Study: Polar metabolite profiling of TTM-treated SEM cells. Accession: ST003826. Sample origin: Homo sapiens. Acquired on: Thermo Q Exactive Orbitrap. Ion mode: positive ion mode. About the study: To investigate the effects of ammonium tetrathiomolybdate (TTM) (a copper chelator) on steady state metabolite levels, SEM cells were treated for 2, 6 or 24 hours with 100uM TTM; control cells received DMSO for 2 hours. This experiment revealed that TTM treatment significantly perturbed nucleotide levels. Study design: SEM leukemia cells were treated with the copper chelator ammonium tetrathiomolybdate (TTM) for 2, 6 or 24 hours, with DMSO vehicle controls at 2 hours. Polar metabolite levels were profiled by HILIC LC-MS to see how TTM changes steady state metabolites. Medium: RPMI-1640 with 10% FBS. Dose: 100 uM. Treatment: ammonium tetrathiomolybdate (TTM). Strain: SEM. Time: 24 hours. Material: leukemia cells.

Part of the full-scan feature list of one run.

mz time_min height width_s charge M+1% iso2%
256.093 9.35 2.0e5 19 - - -
419.060 9.35 1.6e5 27 - - -
357.065 9.35 1.2e5 15 - - -
109.102 9.35 1.1e5 32 - - -
190.051 9.35 1.1e5 12 - - -
299.117 9.37 3.5e5 25 - - -
228.051 9.37 3.4e5 42 - - -
120.045 9.37 1.6e5 24 - - -
486.147 9.37 1.6e5 12 - - -
312.081 9.39 1.9e5 12 - - -
191.067 9.41 5.7e5 21 - - -
145.061 9.41 2.0e5 14 - - -
227.115 9.41 1.6e5 12 - - -
281.107 9.41 1.6e5 40 - - -
244.191 9.41 1.1e5 28 - - -
375.092 9.43 5.3e5 84 - - -
249.120 9.43 3.4e5 16 - - -
246.109 9.43 3.0e5 16 - - -
332.110 9.43 2.9e5 21 - - -
370.147 9.43 2.3e5 15 - - -
107.054 9.43 2.2e5 23 - - -
267.098 9.43 1.9e5 12 - - -
269.078 9.43 1.5e5 12 - - -
377.051 9.43 1.3e5 10 - - -
367.095 9.43 1.1e5 8 - - -
345.093 9.43 1.1e5 10 - - -
292.067 9.43 9.7e4 9 - - -
405.102 9.45 3.6e5 40 - - -
146.082 9.45 2.8e5 36 - - -
151.097 9.45 2.3e5 615 - - -
164.092 9.45 1.7e5 58 - - -
357.083 9.45 1.6e5 59 - - -
270.062 9.45 1.5e5 31 - - -
96.045 9.47 7.0e5 21 - - -
274.056 9.47 6.2e5 27 - - -
537.044 9.47 4.3e5 29 - - -
528.158 9.47 2.8e5 15 - - -
256.046 9.47 2.5e5 23 - - -
131.034 9.47 2.2e5 10 - - -
127.039 9.47 2.2e5 31 - - -
210.097 9.47 2.0e5 20 - - -
231.038 9.47 1.9e5 12 - - -
226.039 9.47 1.8e5 9 - - -
100.076 9.47 1.7e5 66 - - -
272.145 9.47 1.6e5 55 - - -
101.060 9.47 1.5e5 38 - - -
196.082 9.47 1.2e5 9 - - -
328.067 9.49 5.1e5 15 - - -
148.054 9.49 4.2e5 8 - - -
238.046 9.49 4.2e5 10 - - -
126.055 9.49 3.7e5 33 - - -
338.120 9.49 3.0e5 12 - - -
340.136 9.49 2.3e5 8 - - -
391.140 9.49 2.2e5 46 - - -
266.124 9.49 2.0e5 45 - - -
343.115 9.49 1.6e5 36 - - -
160.181 9.49 1.4e5 62 - - -
107.066 9.49 1.4e5 8 - - -
279.119 9.49 1.3e5 13 - - -
317.086 9.49 1.3e5 13 - - -
375.104 9.49 1.2e5 12 - - -
363.141 9.49 9.8e4 10 - - -
330.130 9.51 5.1e5 18 - - -
149.058 9.51 3.9e5 9 - - -
145.050 9.51 3.1e5 20 - - -
192.025 9.51 2.0e5 12 - - -
294.055 9.51 1.6e5 58 - - -
132.055 9.51 1.5e5 7 - - -
448.365 9.51 1.2e5 15 - - -
269.100 9.51 1.1e5 17 - - -
252.145 9.51 9.3e4 19 - - -
181.091 9.53 6.1e5 17 - - -
271.152 9.53 4.5e5 28 - - -
110.057 9.53 4.3e5 15 - - -
110.072 9.53 2.7e5 61 - - -
253.112 9.53 2.3e5 25 - - -
87.092 9.53 1.5e5 39 - - -
97.029 9.53 1.5e5 8 - - -
89.055 9.53 1.4e5 9 - - -
112.087 9.53 1.2e5 9 - - -
164.056 9.55 5.6e5 24 - - -
516.155 9.55 3.7e5 14 - - -
88.040 9.55 3.2e5 25 - - -
399.131 9.55 3.0e5 10 - - -
156.043 9.55 2.4e5 27 - - -
162.069 9.55 1.9e5 21 - - -
234.052 9.55 1.8e5 12 - - -
270.055 9.55 1.6e5 9 - - -
153.071 9.55 1.6e5 12 - - -
316.066 9.55 1.5e5 24 - - -
530.174 9.55 1.4e5 8 - - -
146.166 9.55 1.4e5 20 - - -
369.094 9.55 1.4e5 12 - - -
114.055 9.57 4.6e5 27 - - -
395.162 9.57 4.5e5 17 - - -
391.175 9.57 3.9e5 15 - - -
427.108 9.57 3.5e5 10 - - -
194.085 9.57 3.5e5 55 - - -
115.039 9.57 2.9e5 17 - - -
263.050 9.57 2.6e5 37 - - -
